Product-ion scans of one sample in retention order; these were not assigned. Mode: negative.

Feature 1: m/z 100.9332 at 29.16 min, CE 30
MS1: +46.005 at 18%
m/z: 91.036; Int: 13
m/z: 100.933; Int: 100

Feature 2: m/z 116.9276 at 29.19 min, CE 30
m/z: 76.228; Int: 2
m/z: 80.174; Int: 2
m/z: 86.438; Int: 2
m/z: 88.331; Int: 3
m/z: 89.562; Int: 2
m/z: 99.926; Int: 24
m/z: 116.928; Int: 100

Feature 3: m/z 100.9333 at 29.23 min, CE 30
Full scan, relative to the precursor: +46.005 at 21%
m/z: 50.468; Int: 17
m/z: 55.105; Int: 20
m/z: 77.081; Int: 19
m/z: 100.933; Int: 100

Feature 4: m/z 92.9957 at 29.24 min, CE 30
m/z: 75.034; Int: 11
m/z: 92.996; Int: 100

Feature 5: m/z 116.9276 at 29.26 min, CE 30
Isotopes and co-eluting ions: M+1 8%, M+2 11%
m/z: 52.114; Int: 2
m/z: 66.599; Int: 2
m/z: 76.258; Int: 3
m/z: 83.711; Int: 3
m/z: 93.476; Int: 2
m/z: 99.926; Int: 27
m/z: 101.358; Int: 2
m/z: 101.808; Int: 3
m/z: 116.928; Int: 100

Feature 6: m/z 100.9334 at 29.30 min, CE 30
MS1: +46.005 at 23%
m/z: 52.055; Int: 13
m/z: 100.933; Int: 100

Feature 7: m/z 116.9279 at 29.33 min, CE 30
m/z: 61.055; Int: 2
m/z: 99.926; Int: 21
m/z: 102.049; Int: 2
m/z: 116.928; Int: 100

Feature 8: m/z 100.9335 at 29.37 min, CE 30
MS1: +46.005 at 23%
m/z: 65.830; Int: 13
m/z: 90.297; Int: 13
m/z: 100.933; Int: 100

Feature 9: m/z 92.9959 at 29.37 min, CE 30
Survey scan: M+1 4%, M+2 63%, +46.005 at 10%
m/z: 56.390; Int: 8
m/z: 59.938; Int: 10
m/z: 92.996; Int: 100

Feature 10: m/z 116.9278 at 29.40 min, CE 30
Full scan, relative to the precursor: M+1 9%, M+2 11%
m/z: 61.971; Int: 2
m/z: 73.029; Int: 2
m/z: 99.926; Int: 26
m/z: 116.928; Int: 100

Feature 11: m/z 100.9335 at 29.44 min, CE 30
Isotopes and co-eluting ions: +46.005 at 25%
m/z: 66.812; Int: 12
m/z: 71.268; Int: 13
m/z: 78.570; Int: 13
m/z: 92.473; Int: 14
m/z: 100.933; Int: 100

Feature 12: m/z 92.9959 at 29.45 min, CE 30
m/z: 52.384; Int: 12
m/z: 65.014; Int: 15
m/z: 78.611; Int: 13
m/z: 92.996; Int: 100

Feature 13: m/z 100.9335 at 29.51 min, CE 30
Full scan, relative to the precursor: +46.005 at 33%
m/z: 50.946; Int: 13
m/z: 54.975; Int: 12
m/z: 94.904; Int: 13
m/z: 100.933; Int: 100

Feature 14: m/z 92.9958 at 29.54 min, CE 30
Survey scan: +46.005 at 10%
m/z: 65.014; Int: 13
m/z: 80.948; Int: 11
m/z: 92.996; Int: 100

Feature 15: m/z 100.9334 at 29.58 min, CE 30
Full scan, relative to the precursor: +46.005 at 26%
m/z: 62.892; Int: 19
m/z: 100.933; Int: 100

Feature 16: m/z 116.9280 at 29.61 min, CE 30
m/z: 53.895; Int: 3
m/z: 99.926; Int: 28
m/z: 116.928; Int: 100

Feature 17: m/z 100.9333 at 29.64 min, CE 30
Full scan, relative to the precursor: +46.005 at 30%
m/z: 51.322; Int: 17
m/z: 53.522; Int: 17
m/z: 55.210; Int: 16
m/z: 56.755; Int: 17
m/z: 100.933; Int: 100

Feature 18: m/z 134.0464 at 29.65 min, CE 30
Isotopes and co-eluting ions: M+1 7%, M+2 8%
m/z: 65.625; Int: 6
m/z: 76.503; Int: 6
m/z: 79.441; Int: 6
m/z: 81.952; Int: 5
m/z: 87.209; Int: 6
m/z: 90.806; Int: 6
m/z: 104.281; Int: 6
m/z: 107.036; Int: 26
m/z: 134.046; Int: 100

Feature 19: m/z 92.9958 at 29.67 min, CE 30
m/z: 52.361; Int: 10
m/z: 65.015; Int: 14
m/z: 92.996; Int: 100

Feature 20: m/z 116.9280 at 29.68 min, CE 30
m/z: 89.912; Int: 2
m/z: 99.926; Int: 27
m/z: 116.928; Int: 100

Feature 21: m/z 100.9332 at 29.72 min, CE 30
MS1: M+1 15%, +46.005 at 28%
m/z: 58.557; Int: 15
m/z: 72.629; Int: 15
m/z: 100.933; Int: 100

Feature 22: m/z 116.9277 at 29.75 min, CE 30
m/z: 53.513; Int: 2
m/z: 56.322; Int: 3
m/z: 66.919; Int: 3
m/z: 73.652; Int: 3
m/z: 94.166; Int: 3
m/z: 99.926; Int: 26
m/z: 116.928; Int: 100

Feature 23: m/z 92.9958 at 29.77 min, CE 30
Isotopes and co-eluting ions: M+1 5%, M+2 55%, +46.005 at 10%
m/z: 65.014; Int: 21
m/z: 82.055; Int: 10
m/z: 90.964; Int: 10
m/z: 92.996; Int: 100

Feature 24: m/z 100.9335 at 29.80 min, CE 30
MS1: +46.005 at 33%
m/z: 54.170; Int: 18
m/z: 55.163; Int: 19
m/z: 100.933; Int: 100

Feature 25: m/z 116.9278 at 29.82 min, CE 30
m/z: 90.925; Int: 3
m/z: 99.926; Int: 26
m/z: 116.928; Int: 100

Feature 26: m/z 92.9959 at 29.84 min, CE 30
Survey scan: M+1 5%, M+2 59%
m/z: 50.255; Int: 9
m/z: 65.014; Int: 18
m/z: 92.996; Int: 100

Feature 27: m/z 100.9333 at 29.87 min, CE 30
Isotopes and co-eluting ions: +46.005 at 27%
m/z: 50.200; Int: 14
m/z: 50.298; Int: 14
m/z: 61.297; Int: 17
m/z: 61.854; Int: 15
m/z: 63.776; Int: 14
m/z: 70.256; Int: 14
m/z: 73.088; Int: 15
m/z: 87.616; Int: 14
m/z: 100.933; Int: 100

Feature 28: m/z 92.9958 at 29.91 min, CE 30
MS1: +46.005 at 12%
m/z: 65.015; Int: 12
m/z: 73.980; Int: 11
m/z: 92.996; Int: 100

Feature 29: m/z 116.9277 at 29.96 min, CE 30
m/z: 50.951; Int: 3
m/z: 73.102; Int: 3
m/z: 99.926; Int: 26
m/z: 116.928; Int: 100

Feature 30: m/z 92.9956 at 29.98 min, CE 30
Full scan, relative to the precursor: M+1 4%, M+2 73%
m/z: 86.093; Int: 11
m/z: 92.996; Int: 100

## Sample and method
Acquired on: Thermo Q Exactive HF hybrid Orbitrap
Run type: pooled QC
This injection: material: HEK cells; chromatography: HILIC; XBridge BEH Amide (100 x 2.1mm,2.5um)
Title: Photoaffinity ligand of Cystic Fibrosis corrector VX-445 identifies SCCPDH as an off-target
